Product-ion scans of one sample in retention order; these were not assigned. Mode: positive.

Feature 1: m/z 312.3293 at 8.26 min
<peaks>
97.070 63
187.074 45
208.206 67
237.223 53
268.302 49
270.281 88
294.270 47
310.274 90
310.364 57
312.325 999
</peaks>

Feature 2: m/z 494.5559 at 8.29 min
<peaks>
87.045 138
98.983 999
133.086 174
138.066 174
162.918 261
170.199 268
173.064 116
202.126 152
247.046 246
257.966 145
268.296 174
271.184 138
273.174 232
433.342 398
436.359 116
492.311 225
</peaks>

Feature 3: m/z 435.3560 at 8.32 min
<peaks>
93.069 45
98.984 999
100.118 40
116.997 125
164.981 44
194.997 57
196.133 33
197.970 31
198.050 37
198.991 40
229.004 110
274.850 31
281.098 49
298.103 45
311.290 75
351.183 56
354.203 40
415.364 35
433.297 204
</peaks>

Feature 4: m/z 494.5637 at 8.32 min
<peaks>
98.987 136
112.118 29
118.095 42
134.062 59
147.102 54
171.145 45
175.150 30
193.185 25
199.172 42
227.202 45
239.232 23
270.313 45
283.170 38
285.165 49
298.064 36
323.251 46
336.325 35
356.149 35
377.182 40
438.214 23
440.471 69
446.929 36
457.181 33
457.352 27
491.031 27
492.368 29
492.543 101
494.566 999
</peaks>

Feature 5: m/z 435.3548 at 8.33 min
<peaks>
81.065 62
98.985 999
116.997 111
169.033 50
184.892 56
195.116 54
198.991 78
214.008 83
219.213 91
229.004 95
233.996 37
247.020 45
267.097 66
267.170 47
311.297 47
347.259 45
381.159 54
393.021 56
415.357 70
417.394 50
419.209 58
421.354 33
433.308 76
</peaks>

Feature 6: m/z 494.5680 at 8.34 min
<peaks>
81.070 31
87.043 35
98.985 103
111.115 37
135.083 19
177.115 28
199.165 18
227.204 48
233.229 20
255.234 19
267.169 27
295.816 30
303.213 21
360.766 18
425.831 19
434.174 17
435.253 20
435.792 16
451.746 25
463.262 31
469.888 24
475.276 19
491.797 25
492.094 31
492.515 25
494.568 999
</peaks>

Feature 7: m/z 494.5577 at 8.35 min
<peaks>
97.090 275
97.122 349
98.987 999
167.179 150
175.143 300
267.171 225
269.298 258
283.271 191
305.272 283
311.286 191
328.920 300
334.302 200
366.165 208
377.295 183
380.274 133
430.352 250
434.315 225
492.375 208
492.557 383
</peaks>

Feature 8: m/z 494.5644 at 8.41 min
<peaks>
98.984 116
117.091 38
137.099 35
154.984 30
165.090 25
183.209 25
229.119 30
255.242 28
269.263 24
283.178 19
317.287 41
325.307 25
339.305 23
372.456 23
418.250 19
433.342 45
456.318 34
475.297 34
492.549 29
494.568 999
</peaks>

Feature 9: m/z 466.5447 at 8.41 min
<peaks>
135.118 943
177.126 638
183.208 777
187.033 583
197.162 666
211.133 555
239.144 804
249.238 583
300.271 666
303.133 749
318.167 666
346.171 943
372.162 527
387.815 527
422.347 721
464.281 943
464.318 749
464.813 999
</peaks>

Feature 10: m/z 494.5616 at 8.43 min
<peaks>
83.076 18
89.056 17
98.983 143
133.085 15
138.143 25
140.987 20
155.012 31
157.120 17
171.137 20
173.063 27
201.096 17
229.046 21
229.225 22
231.148 20
233.168 20
237.258 21
248.243 12
250.069 35
252.153 25
255.099 23
264.266 20
267.155 18
269.301 23
305.162 15
341.771 20
435.361 17
464.902 15
475.306 36
492.552 20
494.567 999
</peaks>

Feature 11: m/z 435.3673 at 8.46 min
<peaks>
98.985 999
116.993 180
148.101 41
167.986 27
194.994 41
197.014 61
198.993 51
202.966 27
229.003 98
231.006 31
258.246 28
267.169 45
268.174 28
281.099 33
353.184 25
396.982 36
418.028 47
419.338 23
432.156 41
433.296 208
</peaks>

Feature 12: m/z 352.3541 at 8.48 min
<peaks>
100.074 78
155.142 65
161.041 49
178.047 42
230.142 56
262.115 42
312.320 49
326.820 53
331.296 67
350.187 109
350.301 45
352.358 999
</peaks>

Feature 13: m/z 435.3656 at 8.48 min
<peaks>
98.985 999
116.993 92
164.988 21
179.003 33
195.998 56
197.010 26
198.993 54
201.000 33
213.007 40
227.134 28
229.000 56
242.258 32
267.057 30
267.124 35
267.168 48
280.289 26
306.279 23
433.192 25
433.299 102
</peaks>

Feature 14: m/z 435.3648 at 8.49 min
<peaks>
85.101 46
98.984 999
105.996 26
107.064 38
116.993 91
177.161 28
178.111 43
180.969 32
182.997 32
194.984 33
197.013 32
198.013 48
213.009 30
232.999 23
248.992 29
249.018 68
265.095 33
267.170 75
283.088 28
284.093 62
299.072 32
324.122 38
355.192 28
399.142 51
433.300 187
433.388 26
</peaks>

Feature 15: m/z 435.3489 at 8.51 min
<peaks>
90.972 40
98.984 999
99.020 23
116.991 46
132.094 34
178.999 38
182.999 36
191.181 46
195.993 24
197.015 58
204.878 34
211.767 36
213.006 27
216.997 40
222.049 42
234.997 43
248.006 36
267.086 39
267.173 63
284.271 58
298.091 28
387.379 39
414.287 32
415.257 26
429.871 35
433.231 28
433.307 180
433.753 24
</peaks>

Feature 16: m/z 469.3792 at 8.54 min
<peaks>
98.988 53
101.059 28
109.099 43
117.087 32
126.023 69
127.149 21
132.104 43
137.094 25
211.153 36
213.167 52
226.150 39
227.210 45
240.267 28
244.094 32
244.298 33
249.098 29
277.807 32
282.819 36
284.818 36
374.396 33
423.327 43
439.847 28
450.412 29
450.767 32
458.823 32
460.705 25
466.214 25
466.403 23
466.444 45
466.535 999
466.674 40
467.269 85
467.332 648
467.453 25
467.495 69
467.539 685
</peaks>

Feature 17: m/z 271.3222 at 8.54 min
<peaks>
85.101 265
100.120 150
113.129 203
164.160 363
167.034 239
174.110 274
227.909 336
271.319 999
</peaks>

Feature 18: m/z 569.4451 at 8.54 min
<peaks>
87.044 656
97.091 484
120.093 531
135.116 593
157.100 390
157.123 547
173.152 999
175.135 906
191.140 390
201.171 390
214.148 422
227.202 796
233.186 406
234.116 390
239.174 390
262.252 562
270.214 422
281.298 390
283.294 718
284.286 437
287.691 500
304.303 500
312.314 578
361.285 390
369.272 578
383.280 593
429.287 390
503.354 453
505.313 390
508.361 515
528.985 422
537.427 468
549.377 562
566.331 437
567.413 437
567.645 484
</peaks>

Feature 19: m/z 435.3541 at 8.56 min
<peaks>
98.950 31
98.984 999
99.119 28
111.121 48
116.973 28
116.997 66
179.000 21
180.977 39
182.995 31
196.977 38
197.010 69
198.012 35
198.995 22
202.059 26
229.019 52
230.998 33
244.865 24
245.224 35
267.092 25
267.147 30
267.172 46
268.100 30
281.116 42
301.090 20
331.135 33
433.313 70
</peaks>

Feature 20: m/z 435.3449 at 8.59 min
<peaks>
85.102 34
98.984 999
105.072 34
116.997 145
195.001 47
213.005 46
215.019 46
223.106 28
227.196 65
228.999 84
229.993 23
231.982 46
255.240 28
267.087 36
267.171 77
283.102 23
311.292 22
359.915 34
400.208 34
416.393 26
432.283 30
433.300 222
433.386 26
</peaks>

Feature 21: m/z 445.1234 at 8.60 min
<peaks>
141.163 206
151.036 139
166.083 109
167.056 176
178.130 163
179.182 163
217.153 151
227.035 188
239.087 121
262.163 121
299.069 139
311.282 115
312.227 151
341.269 176
361.038 188
385.288 133
389.244 163
397.352 157
399.235 224
424.262 127
425.310 194
429.090 151
441.775 103
442.394 115
443.299 557
443.338 999
</peaks>

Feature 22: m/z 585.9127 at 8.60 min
<peaks>
83.077 70
85.103 105
89.060 65
121.066 79
138.055 70
174.138 144
175.130 56
177.108 60
189.170 56
195.186 60
199.116 53
213.102 91
227.200 999
228.210 58
232.160 72
245.935 56
267.291 56
309.223 86
309.269 51
359.270 51
364.240 60
369.761 65
402.728 84
413.904 65
534.816 79
567.500 84
568.514 56
582.411 74
582.908 93
583.251 70
583.901 79
583.938 114
585.921 142
</peaks>

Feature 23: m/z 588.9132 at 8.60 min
<peaks>
81.071 51
95.085 40
133.079 58
175.087 40
175.132 89
186.125 43
198.190 50
199.132 104
203.132 65
204.158 40
205.126 60
206.937 45
227.201 999
228.197 38
253.232 46
301.204 51
305.159 41
309.301 48
310.132 43
310.309 38
334.357 46
345.344 50
348.255 45
439.190 45
479.254 50
521.153 38
543.186 50
568.511 94
572.114 38
585.445 78
585.894 91
586.397 73
586.433 103
</peaks>

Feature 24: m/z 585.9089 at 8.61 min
<peaks>
99.083 70
133.084 101
154.098 29
159.136 29
160.114 46
177.124 37
199.171 75
227.146 54
227.202 999
228.203 191
229.183 40
232.129 29
255.230 47
271.240 31
275.925 32
301.211 41
310.305 29
323.213 34
334.245 44
413.330 34
431.255 50
478.341 36
549.391 30
567.513 46
574.919 31
582.366 36
582.801 55
583.246 32
583.414 103
583.464 39
585.910 224
</peaks>

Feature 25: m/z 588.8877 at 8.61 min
<peaks>
81.071 198
87.045 85
95.083 82
124.007 114
131.068 74
133.088 100
145.089 74
177.109 82
189.132 82
197.078 69
203.128 69
227.201 999
228.210 497
231.193 100
234.178 90
245.149 71
255.243 111
268.150 95
301.200 69
308.253 77
309.193 82
311.296 148
312.289 79
361.290 90
385.277 74
406.298 130
486.401 79
511.409 100
564.810 158
567.498 79
585.919 246
586.040 132
586.403 116
586.444 130
586.913 251
588.882 613
</peaks>

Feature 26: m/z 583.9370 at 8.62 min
<peaks>
87.042 81
89.060 81
109.100 62
133.084 81
135.101 50
142.944 58
167.142 50
175.132 70
177.119 98
199.138 51
226.848 63
227.172 99
227.200 999
228.204 189
247.170 53
280.202 55
283.257 51
285.225 67
308.268 45
309.274 46
311.292 79
313.336 48
320.044 46
324.932 51
421.292 53
427.249 91
547.873 51
558.026 81
567.494 69
577.901 58
580.578 51
581.401 130
581.446 60
581.500 60
581.904 65
582.392 115
</peaks>

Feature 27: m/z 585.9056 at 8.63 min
<peaks>
111.115 44
157.118 38
167.109 44
171.143 47
183.172 44
198.182 46
199.166 78
215.152 51
221.195 42
227.200 999
228.202 214
229.206 76
245.062 39
279.183 46
340.252 50
354.231 43
391.211 38
403.308 40
433.362 46
549.545 40
568.495 42
571.448 44
573.240 36
577.903 44
582.900 71
583.425 58
583.934 40
585.910 390
</peaks>

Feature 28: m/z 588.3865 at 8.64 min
<peaks>
85.101 26
99.080 20
115.073 27
117.093 42
125.136 26
163.131 21
167.066 22
175.136 32
183.176 56
199.167 27
200.177 36
227.201 426
228.206 100
229.160 36
239.096 20
255.232 105
284.262 22
310.312 25
389.734 21
420.896 21
567.505 38
583.902 28
585.394 58
585.437 32
585.904 166
586.050 22
586.411 102
588.387 999
</peaks>

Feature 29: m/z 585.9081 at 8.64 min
<peaks>
82.943 58
121.103 62
149.130 92
181.072 71
183.172 52
199.169 71
222.972 54
227.200 999
228.206 135
229.210 62
236.248 75
249.223 69
255.236 88
279.194 56
283.264 109
291.211 54
311.311 65
319.825 52
345.229 51
367.752 60
442.172 52
488.800 67
559.878 51
568.502 67
583.415 114
583.933 95
585.903 367
</peaks>

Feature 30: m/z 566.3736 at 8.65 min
<peaks>
87.046 38
117.091 50
133.089 65
165.170 49
183.172 69
184.173 37
211.887 43
212.136 40
217.176 45
227.201 775
228.205 275
255.226 54
281.296 52
282.280 234
310.276 42
310.316 110
311.294 34
312.253 39
312.297 47
316.174 34
326.317 48
327.346 44
358.269 39
419.849 39
563.376 93
563.475 58
563.898 78
564.297 39
564.346 60
564.388 72
566.375 999
</peaks>

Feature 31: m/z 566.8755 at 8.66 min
<peaks>
89.060 86
133.078 86
159.135 56
183.179 76
221.134 49
222.141 62
226.844 66
227.200 871
229.208 55
239.093 47
256.234 51
271.233 58
282.276 95
282.300 47
283.231 62
295.221 49
299.298 135
301.708 56
310.310 320
333.180 45
339.197 51
377.249 53
400.033 71
443.290 75
482.318 67
530.526 47
548.250 53
552.532 62
557.290 73
560.947 67
563.894 195
564.390 184
564.896 96
565.133 56
565.343 113
566.873 999
</peaks>

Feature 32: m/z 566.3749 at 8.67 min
<peaks>
86.098 31
123.121 30
133.087 24
184.174 22
199.175 54
209.124 24
221.157 24
227.204 442
228.202 35
235.156 23
253.198 33
255.232 41
282.282 48
283.283 43
301.195 26
310.311 47
311.312 45
377.207 21
441.269 26
464.291 24
563.325 23
563.399 21
563.898 86
564.440 25
566.373 999
</peaks>

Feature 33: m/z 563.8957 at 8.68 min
<peaks>
85.097 46
95.083 79
117.091 135
175.093 55
180.918 40
193.111 66
199.171 154
214.135 45
218.008 40
227.201 999
228.203 165
270.880 56
279.692 45
281.291 45
282.282 257
299.314 66
309.326 127
310.306 202
311.322 46
325.322 56
406.710 42
421.248 80
445.386 50
503.520 40
515.331 45
528.490 51
561.325 192
562.323 40
563.898 114
</peaks>

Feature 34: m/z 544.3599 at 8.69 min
<peaks>
95.086 34
99.080 49
114.064 31
117.090 62
118.093 40
183.167 45
186.125 36
210.176 42
221.135 56
227.200 638
228.209 31
255.232 47
266.169 44
273.962 38
277.138 36
298.088 36
311.268 54
312.295 34
339.330 33
358.064 40
360.203 33
398.243 56
436.195 34
483.297 71
496.982 69
511.386 29
524.412 44
541.473 29
541.871 54
542.379 54
544.358 999
</peaks>

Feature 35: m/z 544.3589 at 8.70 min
<peaks>
108.087 28
113.073 28
134.093 23
137.069 29
137.103 41
147.072 39
163.144 28
168.115 25
186.132 48
206.881 22
206.917 29
227.197 294
233.170 24
235.178 26
239.790 28
255.234 24
256.240 30
261.144 25
279.194 30
279.281 26
283.259 41
284.275 23
321.316 30
323.210 27
345.292 36
397.244 32
403.821 25
529.410 24
541.365 30
541.413 41
541.528 38
541.887 32
542.399 54
544.360 999
</peaks>

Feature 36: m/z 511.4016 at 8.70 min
<peaks>
87.046 56
117.093 31
133.087 38
143.079 45
157.119 31
158.987 27
177.112 36
201.037 41
223.207 43
226.183 45
227.201 48
228.213 27
256.263 147
270.845 35
282.269 27
284.290 40
286.301 51
339.771 28
345.148 27
356.193 43
359.267 36
383.782 38
431.340 35
439.230 45
459.269 28
465.373 45
475.293 38
484.844 36
491.402 36
501.418 50
508.545 384
509.328 33
509.466 41
509.552 572
511.395 999
</peaks>

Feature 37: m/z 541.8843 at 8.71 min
<peaks>
87.042 99
88.049 119
115.075 115
117.090 131
188.176 115
227.200 999
228.180 91
228.208 115
234.182 87
255.229 91
271.921 95
272.236 87
282.293 147
283.277 131
283.322 71
284.232 103
299.297 139
300.315 91
311.226 87
443.259 71
483.377 95
531.350 75
538.564 83
538.590 135
539.212 75
539.609 123
541.877 95
</peaks>

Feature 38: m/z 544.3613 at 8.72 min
<peaks>
89.060 147
121.103 75
133.084 140
151.835 86
181.150 92
183.176 106
226.012 82
227.199 684
228.205 339
229.021 79
233.172 92
234.172 123
255.226 75
262.833 68
284.810 110
286.199 72
300.267 96
311.302 68
313.270 140
353.221 68
421.319 103
475.984 65
494.001 120
529.383 62
541.348 106
541.894 175
542.368 62
542.515 62
544.364 999
</peaks>

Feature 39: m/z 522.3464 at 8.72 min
<peaks>
167.055 163
185.949 184
190.877 354
191.239 177
226.901 211
227.199 993
228.209 238
254.836 211
255.237 122
263.935 184
282.277 184
293.831 170
300.062 116
312.298 129
358.818 211
406.231 129
447.875 143
459.389 163
462.951 163
479.170 129
488.596 184
506.381 170
520.280 122
522.344 999
</peaks>

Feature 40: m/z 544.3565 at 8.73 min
<peaks>
81.030 95
85.061 95
85.097 92
87.044 98
117.047 86
130.125 92
146.097 126
162.908 138
180.915 92
186.125 74
190.902 95
202.177 70
211.148 92
213.054 104
213.981 116
227.197 138
228.207 83
255.233 70
283.264 101
331.211 126
368.079 95
403.243 110
459.374 83
486.296 98
494.003 67
507.456 67
517.952 159
523.916 95
541.543 120
542.388 86
542.487 74
544.363 999
</peaks>

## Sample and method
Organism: Homo sapiens
Mass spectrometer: maXis impact HD
Preparation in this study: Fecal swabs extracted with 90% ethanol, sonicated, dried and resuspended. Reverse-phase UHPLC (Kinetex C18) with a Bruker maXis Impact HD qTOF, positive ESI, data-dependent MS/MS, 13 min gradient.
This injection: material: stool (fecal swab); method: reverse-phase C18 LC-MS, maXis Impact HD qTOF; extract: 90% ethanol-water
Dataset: American Gut Phase 1 - Metabolomics
MassIVE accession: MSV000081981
